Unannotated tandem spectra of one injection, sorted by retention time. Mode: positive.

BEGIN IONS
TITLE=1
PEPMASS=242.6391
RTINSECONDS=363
163.062 5
196.111 13
197.118 100
198.122 18
211.133 9
END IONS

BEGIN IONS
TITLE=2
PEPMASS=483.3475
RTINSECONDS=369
169.103 5
182.095 6
184.070 18
188.989 7
196.112 6
197.119 90
210.126 14
211.135 55
212.133 16
219.155 7
225.122 5
229.125 6
322.113 5
367.120 5
466.263 5
469.244 10
481.358 6
483.344 100
END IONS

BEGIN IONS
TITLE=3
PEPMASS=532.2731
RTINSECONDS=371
197.118 39
198.120 5
210.125 12
211.135 100
212.138 15
217.194 5
242.245 4
440.284 14
441.283 5
END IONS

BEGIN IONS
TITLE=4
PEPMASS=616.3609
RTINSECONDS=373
129.128 5
139.031 6
197.120 7
264.269 5
277.834 6
287.954 6
318.312 8
361.234 5
455.968 5
470.358 5
552.341 6
552.833 5
557.267 5
558.999 6
570.354 13
571.363 12
572.375 7
616.360 100
END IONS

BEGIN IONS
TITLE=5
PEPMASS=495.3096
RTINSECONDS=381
149.093 3
197.117 3
207.072 3
217.062 3
220.059 3
233.134 3
244.137 4
249.185 3
324.081 4
337.094 4
338.057 4
360.181 3
380.005 3
452.329 3
479.311 5
493.293 54
493.399 3
495.309 100
END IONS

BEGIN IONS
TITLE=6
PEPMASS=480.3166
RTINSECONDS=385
107.083 7
128.069 9
146.064 8
149.097 13
185.105 8
190.039 8
192.032 8
197.119 17
200.008 8
211.066 9
231.135 7
242.244 10
279.871 9
315.182 9
327.177 7
360.834 8
405.269 8
480.314 100
END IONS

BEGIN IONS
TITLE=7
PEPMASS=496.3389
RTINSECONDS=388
93.072 5
171.113 8
184.073 74
189.037 5
196.114 7
197.122 6
210.090 28
211.098 100
212.102 9
212.139 7
313.127 6
366.174 5
397.957 5
413.031 5
439.117 5
441.809 5
493.221 6
493.289 8
END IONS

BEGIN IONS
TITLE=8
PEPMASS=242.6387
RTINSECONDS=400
119.075 5
131.064 4
146.059 10
155.089 6
159.064 5
180.087 4
181.090 11
182.094 13
183.103 100
184.106 12
196.113 6
197.118 33
198.123 9
END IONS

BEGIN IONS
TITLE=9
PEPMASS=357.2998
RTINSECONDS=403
116.950 8
163.072 8
169.020 12
170.994 14
183.048 11
191.003 9
201.007 8
204.048 8
213.016 12
216.043 14
231.054 10
261.101 9
262.098 9
319.193 52
320.206 9
337.206 100
338.215 12
355.219 36
END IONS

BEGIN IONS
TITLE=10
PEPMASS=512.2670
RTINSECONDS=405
184.086 26
185.092 5
197.119 6
224.107 8
225.114 100
226.115 19
END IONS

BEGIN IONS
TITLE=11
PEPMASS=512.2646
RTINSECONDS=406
171.113 5
184.084 34
197.119 12
198.977 4
211.098 8
211.130 5
212.139 5
224.105 16
225.113 100
226.115 22
317.248 4
326.862 5
334.342 5
361.116 5
372.698 5
402.240 4
471.529 4
489.256 5
END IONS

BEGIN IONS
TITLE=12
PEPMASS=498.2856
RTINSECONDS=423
196.112 4
197.118 50
198.122 7
210.128 7
211.134 100
212.137 17
498.285 36
END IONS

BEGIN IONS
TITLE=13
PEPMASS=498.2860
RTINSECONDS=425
196.112 8
197.118 57
198.122 10
210.128 12
211.134 100
212.137 21
498.286 36
END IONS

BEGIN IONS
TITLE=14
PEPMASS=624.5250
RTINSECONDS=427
323.256 100
324.259 20
540.007 10
622.029 77
END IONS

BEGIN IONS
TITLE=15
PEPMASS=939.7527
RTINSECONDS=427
339.219 11
357.230 43
358.234 5
375.243 35
376.246 5
639.488 100
640.491 42
641.494 12
END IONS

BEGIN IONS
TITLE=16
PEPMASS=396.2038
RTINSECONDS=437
145.015 20
158.993 27
167.037 21
169.052 26
173.010 32
174.987 20
185.011 33
187.026 39
189.006 52
201.042 27
203.022 34
215.057 90
217.052 36
271.083 21
284.093 59
298.107 24
371.187 100
373.188 27
END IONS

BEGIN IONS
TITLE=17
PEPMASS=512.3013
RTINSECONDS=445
197.118 28
198.122 4
210.126 7
211.134 100
212.136 16
239.166 6
512.300 27
END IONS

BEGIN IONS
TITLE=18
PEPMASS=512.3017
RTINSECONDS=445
197.118 34
198.122 4
210.127 9
211.134 100
212.137 18
239.165 5
512.301 25
END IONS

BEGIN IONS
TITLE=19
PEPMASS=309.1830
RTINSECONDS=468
155.083 8
168.974 5
179.087 5
187.114 6
196.111 31
197.117 88
198.121 24
210.127 18
211.133 100
212.138 14
213.143 11
218.864 9
236.888 6
245.068 5
264.127 6
265.133 50
266.135 8
296.154 7
END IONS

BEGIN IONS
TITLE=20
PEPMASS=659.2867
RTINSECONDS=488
205.156 4
220.064 5
277.219 5
283.234 4
335.248 8
336.254 5
345.211 13
364.227 4
365.906 4
391.169 4
395.090 4
405.377 4
412.211 4
469.237 4
518.352 5
575.306 4
583.245 5
659.291 100
END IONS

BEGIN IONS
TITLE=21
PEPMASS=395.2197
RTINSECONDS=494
116.972 20
116.983 20
131.000 38
148.962 33
150.957 17
158.995 25
170.993 32
173.012 40
174.989 100
176.984 21
177.005 32
185.010 30
187.027 19
189.005 100
191.000 35
199.025 21
203.021 26
349.189 16
END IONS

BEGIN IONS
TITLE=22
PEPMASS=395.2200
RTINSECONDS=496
116.973 23
116.983 25
130.999 22
148.962 38
158.011 21
158.994 28
163.028 17
167.036 20
170.996 35
173.011 44
174.990 100
176.986 42
185.011 26
189.006 90
191.003 25
199.026 26
203.022 25
367.201 20
END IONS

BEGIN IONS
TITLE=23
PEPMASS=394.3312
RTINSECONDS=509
80.048 6
81.070 6
112.075 6
122.061 8
126.965 6
128.072 26
140.071 100
141.080 11
154.011 6
166.090 6
166.130 8
224.961 7
232.163 5
269.223 5
322.314 6
366.341 7
376.323 11
394.335 51
END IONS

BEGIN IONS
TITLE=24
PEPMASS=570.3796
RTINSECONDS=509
87.046 6
104.098 8
125.095 5
193.915 5
196.113 9
197.117 77
198.123 8
211.135 100
211.204 6
212.136 33
225.106 7
256.943 6
325.901 6
329.835 7
352.381 7
390.166 6
465.569 7
570.377 43
END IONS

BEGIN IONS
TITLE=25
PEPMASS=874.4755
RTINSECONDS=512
210.128 10
211.134 100
212.137 16
END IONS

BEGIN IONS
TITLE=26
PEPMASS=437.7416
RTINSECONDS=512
196.109 4
210.127 9
211.134 100
212.138 14
234.091 7
235.098 42
236.103 12
237.112 5
END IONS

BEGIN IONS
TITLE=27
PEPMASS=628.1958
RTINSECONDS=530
207.029 14
223.064 50
224.065 13
225.043 40
266.998 13
267.998 10
281.054 17
285.011 45
287.006 10
299.062 52
300.061 12
341.017 11
355.070 100
356.073 23
357.065 23
359.031 20
360.033 11
371.102 16
END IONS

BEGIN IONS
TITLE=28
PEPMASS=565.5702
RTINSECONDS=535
164.924 4
184.890 5
281.291 18
282.281 78
283.288 8
299.305 10
300.309 6
309.328 20
310.310 100
311.312 20
327.334 9
328.342 9
404.733 6
404.802 5
485.680 4
536.091 4
563.400 7
565.567 6
END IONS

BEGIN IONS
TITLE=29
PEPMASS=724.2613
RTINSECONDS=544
627.170 4
667.199 8
669.191 6
683.232 100
684.236 43
685.229 56
686.233 14
687.229 5
END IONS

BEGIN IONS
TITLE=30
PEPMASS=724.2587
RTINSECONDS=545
667.198 9
683.233 100
684.235 22
685.237 35
686.229 9
701.252 5
END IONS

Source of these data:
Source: Mus musculus
Mass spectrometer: impact
Material: caecum tissue
Extract: methanol-water (1:1)
Health: healthy
Method: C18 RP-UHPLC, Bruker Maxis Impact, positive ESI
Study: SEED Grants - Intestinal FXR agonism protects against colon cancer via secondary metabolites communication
